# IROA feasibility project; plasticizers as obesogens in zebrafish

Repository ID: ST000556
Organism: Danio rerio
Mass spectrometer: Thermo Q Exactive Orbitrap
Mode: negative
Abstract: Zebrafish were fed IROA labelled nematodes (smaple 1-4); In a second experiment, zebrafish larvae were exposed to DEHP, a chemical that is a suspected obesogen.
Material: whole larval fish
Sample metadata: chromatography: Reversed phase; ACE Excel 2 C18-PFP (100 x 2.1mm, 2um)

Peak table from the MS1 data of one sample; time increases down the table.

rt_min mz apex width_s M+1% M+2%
1.01 146.939 7.8e4 12 - -
1.01 115.015 4.5e4 3 - -
1.01 201.026 4.0e4 2 - -
1.01 268.953 2.3e4 2 - -
1.02 146.961 1.5e5 17 - -
1.02 322.043 9.9e4 2 - -
1.02 201.135 4.1e4 2 - -
1.02 247.093 3.2e4 2 - -
1.02 158.020 2.9e4 2 - -
1.02 304.914 2.9e4 6 - -
1.02 412.040 2.9e4 3 - -
1.02 175.025 1.2e5 2 - -
1.02 242.943 9.1e4 9 - -
1.02 173.056 3.2e4 2 - -
1.03 160.842 2.7e4 2 - -
1.03 156.963 2.5e4 4 - -
1.03 176.961 2.3e4 4 - -
1.03 162.839 2.5e4 2 - -
1.03 144.923 2.3e4 9 - -
1.03 88.965 1.3e5 6 - -
1.03 89.076 4.8e4 3 - -
1.03 170.942 3.2e4 8 - -
1.03 236.988 2.2e4 3 - -
1.04 111.973 2.8e4 2 - -
1.04 519.155 2.6e4 2 - -
1.04 218.996 2.2e4 2 - -
1.04 181.012 3.6e4 2 - -
1.04 144.030 3.0e4 2 - -
1.05 190.972 4.6e4 2 - -
1.05 356.968 3.3e4 3 - -
1.05 311.000 3.2e4 1 - -
1.05 266.926 2.8e4 1 - -
1.05 563.144 2.2e4 1 - -
1.05 154.996 1.2e5 3 - -
1.05 102.020 9.5e4 3 - -
1.05 222.983 8.0e4 3 - -
1.05 350.952 8.0e4 3 9 -
1.05 159.010 5.0e4 3 - -
1.05 284.953 4.8e4 2 - -
1.05 259.876 3.6e4 3 - -
1.05 232.939 3.4e4 2 - -
1.05 194.942 2.6e4 1 - -
1.05 304.982 2.5e4 2 - -
1.05 149.009 2.4e4 2 - -
1.06 71.013 1.0e5 3 - -
1.06 92.007 6.9e4 9 - -
1.06 266.972 3.9e4 2 - -
1.06 160.009 2.9e4 2 - -
1.06 246.969 2.3e4 4 - -
1.06 161.006 8.5e4 3 - -
1.06 274.025 8.1e4 2 - -
1.06 260.957 7.0e4 2 - -
1.06 264.965 7.5e4 3 - -
1.07 146.046 1.2e5 3 - -
1.07 379.055 4.3e4 3 - -
1.07 352.077 7.4e4 2 - -
1.07 344.068 4.6e4 2 - -
1.07 214.058 3.1e4 1 - -
1.08 89.011 1.1e5 3 - -
1.08 326.029 8.9e4 3 - -
1.08 293.081 5.8e4 3 - -
1.08 100.988 5.7e4 8 - -
1.08 359.059 4.2e4 2 - -
1.08 89.075 1.4e5 1 - -
1.08 71.013 6.5e4 1 - -
1.08 312.064 4.1e4 3 - -
1.08 218.055 4.0e4 3 - -
1.08 196.358 2.8e4 1 - -
1.08 332.047 2.6e4 1 - -
1.08 251.054 2.4e4 2 - -
1.08 131.998 2.3e4 3 - -
1.08 152.083 2.2e4 2 - -
1.08 415.136 6.2e4 2 19 -
1.08 370.019 3.4e4 3 - -
1.09 88.899 1.2e5 2 - -
1.09 163.025 8.4e4 3 - -
1.09 258.072 2.4e4 2 - -
1.09 212.067 2.3e4 2 - -
1.09 422.118 1.6e5 2 20 -
1.09 201.040 6.0e4 3 - -
1.09 110.072 5.5e4 2 - -
1.09 300.041 5.5e4 3 - -
1.09 97.004 5.1e4 2 - -
1.09 154.062 5.0e4 3 - -
1.09 129.019 4.8e4 3 - -
1.09 294.084 2.8e4 2 - -
1.09 88.966 1.3e5 6 - -
1.09 188.033 1.3e5 3 - -
1.09 99.008 1.0e5 3 - -
1.09 414.108 7.8e4 2 - -
1.09 187.024 6.0e4 3 - -
1.09 414.011 5.7e4 3 - -
1.09 400.135 5.4e4 2 - -
1.09 155.035 3.0e4 1 - -
1.09 202.049 2.3e4 2 - -
1.10 333.013 1.5e5 3 - -
1.10 189.041 1.4e5 3 - -
1.10 420.993 4.4e4 2 - -
1.10 254.031 3.7e4 1 - -
1.10 491.071 3.5e4 2 - -
1.10 113.024 3.2e4 2 - -
1.10 191.020 3.2e4 1 - -
1.10 484.088 2.9e4 2 - -
1.10 265.063 2.3e4 3 - -
1.10 185.045 6.9e4 3 - -
1.10 377.002 6.5e4 3 - -
1.10 84.009 5.2e4 14 - -
1.10 249.059 4.4e4 2 - -
1.10 202.751 4.3e4 1 - -
1.10 127.040 3.6e4 2 - -
1.10 153.019 3.2e4 2 - -
1.10 401.001 2.8e4 4 - -
1.10 229.053 2.7e4 2 - -
1.10 497.087 2.1e4 2 - -
1.10 429.100 1.5e5 3 18 -
1.10 317.049 7.1e4 2 13 33
1.10 339.030 4.3e4 3 - -
1.11 132.995 6.7e4 3 - -
1.11 261.015 5.2e4 3 - -
1.11 302.981 2.4e4 2 - -
1.11 383.020 2.3e4 1 - -
1.11 113.989 4.1e4 4 - -
1.11 159.030 2.5e4 5 - -
1.12 246.030 6.7e4 2 - -
1.12 184.059 5.2e4 3 - -
1.12 233.030 2.2e4 3 - -
1.12 114.984 2.1e4 3 - -
1.12 283.069 1.1e5 3 - -
1.13 262.002 2.5e4 2 - -
1.13 284.917 3.0e4 3 - -
1.13 178.948 2.9e4 3 - -
1.13 221.941 2.3e4 3 - -
1.14 89.075 1.6e5 1 - -
1.14 103.003 1.3e5 3 - -
1.14 115.015 2.9e4 4 - -
1.14 88.899 1.2e5 1 - -
1.14 173.056 1.0e5 3 - -
1.14 242.943 9.0e4 4 - -
1.14 112.999 8.6e4 5 - -
1.14 164.927 7.0e4 5 - -
1.14 164.957 3.6e4 4 - -
1.14 304.914 3.0e4 2 - -
1.15 240.928 5.4e4 4 - -
1.15 102.956 4.8e4 4 - -
1.15 917.266 4.2e4 3 34 -
1.15 158.979 3.6e4 4 - -
1.15 159.004 2.9e4 2 - -
1.15 170.941 2.8e4 5 - -
1.15 178.977 2.4e4 4 - -
1.15 265.020 8.0e4 2 - -
1.15 827.266 7.1e4 3 38 -
1.15 413.023 2.2e4 2 - -
1.15 243.012 4.4e4 2 - -
1.15 166.924 2.4e4 2 - -
1.15 248.960 2.1e4 4 - -
1.16 299.088 2.3e4 2 - -
1.16 113.024 2.3e4 3 - -
1.16 224.963 2.4e4 4 - -
1.17 287.001 3.4e4 2 - -
1.17 351.056 3.1e4 2 - -
1.17 273.042 4.4e4 1 - -
1.17 287.038 4.0e4 1 - -
1.17 117.019 3.1e4 3 - -
1.18 88.901 7.2e4 1 - -
1.18 83.024 5.4e4 59 - -
1.18 116.035 4.3e4 4 - -
1.18 160.025 2.2e4 3 - -
1.18 100.988 5.9e4 7 - -
1.18 188.949 4.5e4 4 - -
1.19 158.015 2.9e4 4 - -
1.19 145.012 2.8e4 2 - -
1.19 84.008 5.2e4 2 - -
1.19 80.974 3.7e4 15 - -
1.20 160.842 2.4e4 1 - -
1.20 424.921 3.9e4 41 - -
1.21 146.983 1.1e5 4 - -
1.21 306.961 8.9e4 4 - -
1.21 115.021 4.9e4 3 - -
1.21 196.956 4.2e4 4 - -
1.21 330.996 4.2e4 3 - -
1.21 148.980 4.0e4 4 - -
1.21 185.012 2.9e4 1 - -
1.21 178.994 2.7e4 1 - -
1.21 313.015 2.3e4 1 - -
1.21 262.972 1.2e5 4 6 -
1.21 307.035 7.7e4 2 - -
1.21 306.997 6.6e4 3 - -
1.21 173.093 4.4e4 2 - -
1.21 198.021 3.8e4 3 - -
1.21 269.026 3.7e4 3 - -
1.21 149.009 3.7e4 4 - -
1.21 232.939 3.4e4 3 - -
1.21 375.021 3.0e4 2 - -
1.21 313.052 2.7e4 2 - -
1.21 186.046 9.6e4 3 - -
1.21 87.008 9.0e4 4 - -
1.21 426.023 4.9e4 1 - -
1.21 203.104 4.8e4 2 - -
1.21 208.983 4.6e4 3 - -
1.21 278.980 4.4e4 8 - -
1.21 298.916 2.9e4 8 - -
1.21 98.024 2.7e4 15 - -
1.21 117.019 2.5e4 1 - -
1.21 131.046 2.5e4 2 - -
1.21 312.979 2.4e4 1 - -
1.22 119.035 1.0e5 2 - -
1.22 135.027 4.3e4 2 - -
1.22 275.088 4.3e4 1 - -
1.22 224.999 4.6e4 4 - -
1.22 217.082 3.4e4 2 - -
1.22 210.088 2.8e4 1 - -
1.23 84.009 6.8e4 15 - -
1.23 286.969 4.3e4 4 - -
1.23 174.002 3.9e4 3 - -
1.23 102.019 2.6e4 9 - -
1.23 145.014 5.4e4 2 - -
1.24 115.999 3.1e4 13 - -
1.24 327.065 8.2e4 2 10 -
1.24 130.014 8.1e4 13 - -
1.24 118.015 6.7e4 67 - -
1.24 121.030 2.3e4 2 - -
1.24 146.010 2.2e4 2 - -
1.25 112.004 2.6e4 9 - -
1.26 253.012 3.7e4 5 - -
1.26 307.031 3.1e4 3 - -
1.26 310.931 2.2e4 5 - -
1.26 336.057 2.2e4 2 - -
1.26 113.024 2.2e4 3 - -
1.26 185.009 1.3e5 5 - -
1.26 89.075 1.1e5 1 - -
1.26 203.019 3.8e4 4 - -
1.27 88.899 1.2e5 3 - -
1.27 217.035 9.8e4 5 - -
1.27 187.072 6.2e4 2 - -
1.27 325.041 1.6e5 5 15 -
1.27 113.989 3.7e4 12 - -
1.27 271.023 2.2e4 2 - -
1.28 100.988 5.1e4 2 - -
1.28 89.076 6.1e4 2 - -
1.29 129.031 3.5e4 2 - -
1.30 235.046 5.1e4 6 - -
1.30 100.988 5.1e4 2 - -
1.30 92.007 6.7e4 19 - -
1.30 306.050 4.1e4 3 - -
1.30 248.960 2.7e4 11 - -
1.31 152.978 3.3e4 34 - -
1.31 89.075 1.4e5 2 - -
1.31 290.948 2.5e4 5 - -
1.31 88.901 8.4e4 2 - -
1.31 240.928 7.1e4 35 - -
1.32 175.959 4.0e4 32 - -
1.32 92.025 2.9e4 10 - -
1.33 211.981 2.2e4 11 - -
1.33 101.007 2.2e4 10 - -
1.33 158.979 4.7e4 37 - -
1.33 222.947 2.2e4 1 - -
1.33 178.949 2.7e4 9 - -
1.33 208.917 2.3e4 5 - -
1.34 102.956 5.3e4 34 - -
1.34 293.015 2.4e4 2 - -
1.35 179.008 2.4e4 1 - -
1.35 246.944 2.2e4 6 - -
1.36 164.927 8.3e4 36 - -
1.36 173.020 2.9e4 3 - -
1.37 100.988 5.7e4 3 - -
1.37 184.970 2.3e4 8 - -
1.37 189.999 2.1e4 4 - -
1.37 178.977 2.6e4 12 - -
1.38 88.965 1.4e5 8 - -
1.39 126.936 4.1e4 4 - -
1.39 128.933 3.0e4 3 - -
1.40 89.075 1.4e5 2 - -
1.40 89.024 6.9e4 13 - -
1.40 88.899 1.1e5 1 - -
1.40 174.279 2.2e4 3 - -
1.40 222.936 2.4e4 13 - -
1.41 307.928 4.6e4 56 - -
1.41 88.040 2.6e4 2 - -
1.41 156.030 4.4e4 3 - -
1.41 397.996 2.4e4 3 - -
1.41 290.032 2.2e4 3 - -
1.41 257.994 8.6e4 3 - -
1.41 196.022 5.0e4 3 - -
1.41 115.004 3.7e4 2 - -
1.41 298.916 3.1e4 8 - -
1.41 301.983 3.0e4 2 - -
1.42 242.028 1.6e5 3 - -
1.42 88.966 1.4e5 3 - -
1.42 114.019 8.0e4 5 - -
1.42 264.010 5.3e4 3 - -
1.42 391.978 3.7e4 3 - -
1.42 256.955 3.6e4 28 - -
1.42 371.071 2.9e4 2 - -
1.42 308.000 2.7e4 4 - -
1.42 325.980 2.4e4 3 - -
1.42 238.878 2.3e4 3 - -
1.42 231.999 2.3e4 2 - -
1.42 78.958 2.2e4 5 - -
1.43 160.842 4.1e4 3 - -
1.43 162.839 3.4e4 4 - -
1.43 322.044 2.9e4 3 - -
1.43 89.009 1.3e5 7 - -
1.43 148.954 3.4e4 18 - -
1.43 100.988 5.6e4 2 - -
1.44 290.947 2.8e4 3 - -
1.45 89.075 1.5e5 2 - -
1.45 331.060 1.3e5 4 18 -
1.45 88.901 1.0e5 1 - -
1.45 210.972 2.8e4 6 - -
1.46 151.039 2.7e4 3 - -
1.46 221.941 2.5e4 6 - -
1.46 196.047 7.4e4 3 - -
1.46 152.058 2.2e4 2 - -
1.47 100.988 5.9e4 2 - -
1.47 186.018 2.5e4 3 - -
1.47 89.076 8.9e4 1 - -
1.47 218.029 8.9e4 3 - -
1.47 138.965 3.2e4 19 - -
1.47 280.000 2.9e4 2 - -
1.48 92.007 6.0e4 4 - -
1.48 149.034 3.3e4 4 - -
1.48 259.876 2.7e4 5 - -
1.49 172.970 2.9e4 31 - -
1.50 147.030 7.0e4 3 - -
1.50 328.907 2.3e4 5 - -
1.50 146.946 4.5e4 21 - -
1.51 100.988 5.5e4 2 - -
1.51 160.918 2.2e4 1 - -
1.52 221.030 5.8e4 3 - -
1.52 304.914 3.7e4 6 - -
1.52 92.007 5.3e4 2 - -
1.53 89.075 9.3e4 3 - -
1.53 268.953 2.7e4 13 - -
1.54 88.901 6.9e4 2 - -
1.54 176.961 2.4e4 18 - -
1.55 100.988 6.6e4 3 - -
1.55 89.076 5.0e4 1 - -
1.55 306.076 4.5e4 3 - -
1.55 150.962 2.5e4 8 - -
1.56 170.941 3.3e4 10 - -
1.56 312.895 3.2e4 11 - -
1.57 208.947 2.4e4 21 - -
1.58 224.963 2.4e4 8 - -
1.58 331.059 1.5e5 4 - -
1.58 278.055 2.3e4 2 - -
1.59 288.083 1.5e5 4 14 -
1.59 123.056 1.2e5 3 4 -
1.59 167.046 5.3e4 3 - -
1.59 121.040 2.6e4 3 - -
1.59 235.034 2.4e4 3 - -
1.59 100.988 6.9e4 6 - -
1.59 88.901 5.1e4 3 - -
1.59 164.957 4.3e4 32 - -
1.59 284.918 3.7e4 25 - -
1.59 332.064 3.1e4 2 - -
1.59 210.972 2.2e4 3 - -
1.60 240.910 4.9e4 42 - -
1.60 104.954 2.3e4 8 - -
1.60 327.065 3.3e4 3 - -
1.61 89.075 1.3e5 2 - -
1.61 208.061 3.9e4 3 - -
1.62 312.942 1.5e5 59 - -
1.62 248.960 3.1e4 11 - -
1.63 88.899 1.1e5 2 - -
1.63 121.030 2.3e4 1 - -
1.64 174.041 4.4e4 4 - -
1.65 88.966 1.4e5 2 - -
1.65 115.004 4.7e4 3 - -
1.65 166.924 3.1e4 11 - -
1.65 89.077 5.4e4 4 - -
1.65 116.035 4.0e4 4 - -
1.66 322.044 4.5e4 4 - -
1.67 88.901 5.3e4 1 - -
1.67 144.923 2.4e4 8 - -
1.68 246.944 2.5e4 4 - -
1.68 208.917 2.2e4 4 - -
1.69 178.957 2.3e4 4 - -
1.69 238.878 2.2e4 2 - -
1.70 100.988 5.7e4 2 - -
1.70 89.011 1.1e5 3 - -
1.70 160.061 5.3e4 4 - -
1.71 78.958 2.2e4 4 - -
1.72 80.974 3.6e4 28 - -
1.73 349.055 5.0e4 3 - -
1.73 474.983 2.2e4 4 - -
1.73 78.958 4.1e4 3 - -
1.73 570.994 2.5e4 2 - -
1.74 564.979 2.7e4 3 - -
1.74 465.030 2.5e4 3 - -
1.74 430.991 5.4e4 3 - -
1.74 695.087 4.9e4 2 - -
1.75 89.075 1.4e5 2 - -
1.75 393.046 4.6e4 3 - -
1.75 439.048 3.3e4 2 - -
1.75 88.901 8.1e4 4 - -
1.75 131.035 3.2e4 3 - -
1.75 219.893 2.1e4 1 - -
1.76 196.022 1.3e5 3 - -
1.77 257.994 5.2e4 2 - -
1.77 240.012 6.7e4 3 - -
